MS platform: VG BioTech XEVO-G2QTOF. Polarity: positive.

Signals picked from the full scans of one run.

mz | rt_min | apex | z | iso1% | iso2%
291.084 | 1.96 | 3.7e2 | - | - | -
307.045 | 1.96 | 1.7e2 | - | - | -
322.155 | 1.96 | 1.4e2 | - | - | -
138.054 | 1.96 | 1.3e2 | - | - | -
346.118 | 1.97 | 4.1e2 | - | - | -
85.028 | 1.97 | 3.0e2 | - | - | -
306.039 | 1.97 | 2.5e2 | - | - | -
140.033 | 1.97 | 2.2e2 | - | - | -
220.058 | 1.97 | 1.8e2 | - | - | -
132.103 | 1.97 | 1.7e2 | - | - | -
184.062 | 1.97 | 1.6e2 | - | - | -
199.988 | 1.97 | 1.2e2 | - | - | -
138.091 | 1.98 | 5.3e2 | - | - | -
265.154 | 1.98 | 3.0e2 | - | - | -
291.078 | 1.98 | 2.9e2 | - | - | -
151.039 | 1.98 | 2.3e2 | - | - | -
169.978 | 1.98 | 2.0e2 | - | - | -
110.017 | 1.98 | 1.4e2 | - | - | -
153.125 | 1.98 | 1.3e2 | - | - | -
478.130 | 1.98 | 1.3e2 | - | - | -
165.053 | 1.99 | 4.8e2 | - | - | -
186.956 | 1.99 | 3.9e2 | - | - | -
306.043 | 1.99 | 2.4e2 | - | - | -
170.080 | 1.99 | 1.8e2 | - | - | -
257.112 | 1.99 | 1.7e2 | - | - | -
422.124 | 1.99 | 1.4e2 | - | - | -
183.063 | 1.99 | 1.3e2 | - | - | -
319.078 | 1.99 | 1.3e2 | - | - | -
137.060 | 2.00 | 2.9e2 | - | - | -
258.148 | 2.00 | 2.6e2 | - | - | -
123.043 | 2.00 | 2.4e2 | - | - | -
188.090 | 2.00 | 1.7e2 | - | - | -
169.050 | 2.00 | 1.3e2 | - | - | -
142.086 | 2.00 | 1.2e2 | - | - | -
212.093 | 2.01 | 5.2e2 | - | - | -
302.086 | 2.01 | 4.5e2 | - | - | -
415.101 | 2.01 | 3.6e2 | - | - | -
597.233 | 2.01 | 3.2e2 | - | - | -
150.054 | 2.01 | 2.5e2 | - | - | -
133.032 | 2.01 | 2.1e2 | - | - | -
180.065 | 2.01 | 1.6e2 | - | - | -
363.166 | 2.01 | 1.4e2 | - | - | -
212.059 | 2.01 | 1.2e2 | - | - | -
212.091 | 2.02 | 5.0e2 | - | - | -
605.240 | 2.02 | 3.9e2 | - | - | -
128.951 | 2.02 | 3.4e2 | - | - | -
163.089 | 2.02 | 3.2e2 | - | - | -
173.569 | 2.02 | 2.8e2 | - | - | -
457.182 | 2.02 | 1.9e2 | - | - | -
351.106 | 2.02 | 1.5e2 | - | - | -
169.108 | 2.03 | 2.8e2 | - | - | -
241.159 | 2.03 | 2.7e2 | - | - | -
125.060 | 2.03 | 2.2e2 | - | - | -
209.094 | 2.03 | 1.6e2 | - | - | -
208.058 | 2.03 | 1.3e2 | - | - | -
363.156 | 2.04 | 3.4e2 | - | - | -
258.168 | 2.04 | 2.4e2 | - | - | -
353.133 | 2.04 | 1.7e2 | - | - | -
173.044 | 2.04 | 1.4e2 | - | - | -
319.046 | 2.05 | 5.0e2 | - | - | -
85.028 | 2.05 | 3.4e2 | - | - | -
209.090 | 2.05 | 3.2e2 | - | - | -
371.143 | 2.05 | 2.3e2 | - | - | -
197.058 | 2.08 | 4.4e2 | - | - | -
258.097 | 2.08 | 3.9e2 | - | - | -
172.581 | 2.08 | 2.9e2 | - | - | -
167.082 | 2.08 | 2.0e2 | - | - | -
110.021 | 2.08 | 1.4e2 | - | - | -
304.083 | 2.08 | 1.4e2 | - | - | -
309.203 | 2.10 | 2.9e2 | - | - | -
146.165 | 2.10 | 2.2e2 | - | - | -
216.086 | 2.10 | 2.1e2 | - | - | -
213.076 | 2.10 | 1.8e2 | - | - | -
251.142 | 2.10 | 1.6e2 | - | - | -
607.231 | 2.10 | 1.4e2 | - | - | -
365.143 | 2.11 | 3.0e2 | - | - | -
465.125 | 2.11 | 2.2e2 | - | - | -
153.053 | 2.11 | 2.2e2 | - | - | -
227.088 | 2.11 | 1.9e2 | - | - | -
349.092 | 2.11 | 1.2e2 | - | - | -
190.051 | 2.12 | 4.6e2 | - | - | -
171.992 | 2.12 | 2.9e2 | - | - | -
397.184 | 2.12 | 2.6e2 | - | - | -
200.090 | 2.12 | 2.5e2 | - | - | -
478.129 | 2.12 | 2.5e2 | - | - | -
167.070 | 2.12 | 2.4e2 | - | - | -
153.057 | 2.12 | 2.4e2 | - | - | -
327.119 | 2.12 | 1.6e2 | - | - | -
325.093 | 2.12 | 1.2e2 | - | - | -
506.134 | 2.13 | 2.3e2 | - | - | -
361.137 | 2.13 | 1.8e2 | - | - | -
259.061 | 2.13 | 1.6e2 | - | - | -
209.081 | 2.13 | 1.5e2 | - | - | -
135.065 | 2.13 | 1.2e2 | - | - | -
121.028 | 2.13 | 1.2e2 | - | - | -
182.118 | 2.13 | 5.0e2 | - | - | -
209.044 | 2.13 | 4.8e2 | - | - | -
139.038 | 2.13 | 4.2e2 | - | - | -
427.035 | 2.13 | 2.1e2 | - | - | -
337.101 | 2.13 | 1.7e2 | - | - | -
